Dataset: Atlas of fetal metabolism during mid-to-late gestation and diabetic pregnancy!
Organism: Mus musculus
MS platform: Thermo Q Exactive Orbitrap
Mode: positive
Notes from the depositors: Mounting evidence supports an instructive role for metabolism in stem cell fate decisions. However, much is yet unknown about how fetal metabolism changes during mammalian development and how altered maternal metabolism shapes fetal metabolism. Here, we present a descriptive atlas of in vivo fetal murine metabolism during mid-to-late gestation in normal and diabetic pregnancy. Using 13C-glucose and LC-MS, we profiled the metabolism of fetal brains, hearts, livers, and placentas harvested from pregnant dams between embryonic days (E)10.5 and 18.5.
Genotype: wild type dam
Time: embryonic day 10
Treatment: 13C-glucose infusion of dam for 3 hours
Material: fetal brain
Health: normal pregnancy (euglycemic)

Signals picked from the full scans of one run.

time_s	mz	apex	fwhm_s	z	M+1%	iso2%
432	840.139	8.8e4	12	-	-	-
432	628.073	8.3e4	15	-	-	-
432	110.007	6.7e4	15	-	-	-
436	258.214	1.4e5	25	-	-	-
436	468.107	1.3e5	15	-	-	-
436	340.083	7.7e4	12	-	-	-
436	246.021	4.4e4	18	-	-	-
439	147.028	2.7e5	19	-	-	-
439	84.045	2.6e5	12	-	-	-
439	106.086	2.2e5	22	-	-	-
439	258.075	1.9e5	37	-	-	-
442	158.153	2.1e5	40	-	-	-
442	87.079	1.8e5	24	-	-	-
442	72.056	1.6e5	22	-	-	-
442	272.090	1.6e5	21	-	-	-
442	258.053	1.5e5	31	-	-	-
442	296.115	1.3e5	25	-	-	-
442	90.065	1.1e5	28	-	-	-
442	91.052	7.9e4	22	-	-	-
442	115.050	5.3e4	22	-	-	-
445	789.127	2.5e5	18	-	-	-
445	123.055	2.1e5	30	-	-	-
445	217.129	2.1e5	21	-	-	-
445	278.145	1.8e5	15	-	-	-
445	147.063	1.8e5	19	-	-	-
445	914.141	1.1e5	18	-	-	-
445	130.033	1.1e5	15	-	-	-
445	647.132	1.0e5	18	-	-	-
445	405.207	9.8e4	25	-	-	-
445	610.083	9.6e4	15	-	-	-
445	485.069	7.8e4	18	-	-	-
445	90.078	6.8e4	28	-	-	-
445	73.901	3.4e4	15	-	-	-
448	147.100	2.8e5	19	-	-	-
448	230.095	2.4e5	28	-	-	-
448	522.118	1.9e5	21	-	-	-
448	132.104	1.4e5	21	-	-	-
448	669.130	1.2e5	15	-	-	-
448	73.790	1.2e5	18	-	-	-
448	147.090	1.1e5	12	-	-	-
448	198.075	1.0e5	28	-	-	-
448	87.056	9.9e4	25	-	-	-
448	92.017	9.9e4	22	-	-	-
451	129.066	2.7e5	22	-	-	-
451	130.066	1.2e5	22	-	-	-
451	116.034	9.4e4	22	-	-	-
451	219.174	3.1e4	15	-	-	-
454	147.084	2.4e5	18	-	-	-
454	171.076	1.9e5	24	-	-	-
454	147.066	1.7e5	12	-	-	-
454	147.049	1.0e5	19	-	-	-
454	323.143	9.6e4	12	-	-	-
454	146.117	8.5e4	18	-	-	-
454	212.129	7.0e4	15	-	-	-
454	367.148	6.7e4	15	-	-	-
454	216.086	5.8e4	12	-	-	-
457	220.081	1.7e5	15	1	24	-
457	433.104	1.7e5	15	-	-	-
457	155.042	1.2e5	12	-	-	-
457	321.113	7.9e4	18	-	-	-
457	302.145	7.5e4	12	-	-	-
457	156.098	7.4e4	15	-	-	-
457	298.095	7.4e4	15	-	-	-
457	173.091	6.9e4	25	-	-	-
457	135.101	5.7e4	12	-	-	-
457	131.047	5.4e4	21	-	-	-
460	219.097	1.6e5	18	-	-	-
460	146.092	1.4e5	18	-	-	-
460	519.176	1.3e5	15	-	-	-
460	146.165	1.1e5	52	-	-	-
460	147.102	9.4e4	15	-	-	-
460	256.164	4.7e4	18	-	-	-
460	217.106	4.4e4	15	-	-	-
463	98.983	1.3e5	12	-	-	-
463	330.141	1.2e5	18	-	-	-
463	212.060	7.4e4	18	-	-	-
463	234.076	7.2e4	12	-	-	-
463	252.143	4.4e4	18	-	-	-
466	148.041	2.8e5	27	-	-	-
466	513.137	1.4e5	12	-	-	-
466	161.128	1.4e5	18	-	-	-
466	629.250	1.3e5	15	-	-	-
466	331.068	1.2e5	15	-	-	-
466	359.147	1.2e5	42	-	-	-
466	273.074	1.1e5	18	-	-	-
466	441.175	1.0e5	15	-	-	-
466	288.074	7.2e4	15	-	-	-
469	107.081	1.1e5	21	-	-	-
469	80.973	7.3e4	18	-	-	-
469	148.083	6.1e4	39	-	-	-
469	71.072	5.4e4	27	-	-	-
472	148.066	2.8e5	24	-	-	-
472	148.012	2.3e5	27	-	-	-
472	148.107	2.1e5	18	-	-	-
472	799.238	1.5e5	33	1	42	-
472	148.065	1.4e5	24	-	-	-
472	148.053	1.4e5	30	-	-	-
472	264.089	7.8e4	39	-	-	-
472	104.059	6.7e4	18	-	-	-
472	104.082	5.8e4	12	-	-	-
